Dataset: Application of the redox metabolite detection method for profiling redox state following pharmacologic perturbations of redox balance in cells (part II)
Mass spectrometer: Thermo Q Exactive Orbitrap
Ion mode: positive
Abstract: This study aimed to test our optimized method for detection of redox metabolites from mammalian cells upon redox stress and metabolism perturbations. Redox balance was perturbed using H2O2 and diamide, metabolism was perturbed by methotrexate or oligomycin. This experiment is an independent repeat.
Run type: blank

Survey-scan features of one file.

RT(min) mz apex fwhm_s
4.80 194.140 6.5e4 219
4.80 357.283 6.4e4 223
4.80 156.150 4.7e4 35
4.91 143.107 5.2e4 31
4.98 306.300 5.8e4 208
5.02 197.154 5.2e4 254
5.02 294.227 5.0e4 26
5.02 360.311 4.6e4 26
5.06 254.994 5.2e4 35
5.06 154.134 4.6e4 74
5.09 415.211 6.9e4 343
5.09 237.170 5.5e4 15
5.09 200.165 5.0e4 85
5.09 251.047 4.5e4 28
5.13 267.172 5.2e4 181
5.13 322.295 5.0e4 162
5.17 228.123 6.7e4 203
5.17 570.457 4.7e4 53
5.20 405.300 5.2e4 37
5.20 709.515 5.0e4 35
5.20 250.892 4.6e4 50
5.20 218.139 4.6e4 9
5.28 283.175 4.8e4 39
5.31 212.106 6.1e4 9
5.31 296.926 4.7e4 39
5.42 284.206 6.1e4 53
5.42 131.118 5.7e4 18
5.42 139.018 5.1e4 22
5.42 375.066 4.8e4 66
5.46 257.153 7.4e4 42
5.46 229.235 5.1e4 136
5.46 360.311 4.9e4 85
5.46 471.105 4.8e4 42
5.49 168.123 6.2e4 109
5.49 183.102 5.9e4 700
5.49 294.227 5.3e4 77
5.49 357.283 5.2e4 315
5.53 212.106 6.7e4 13
5.57 285.180 6.3e4 120
5.57 225.196 5.5e4 96
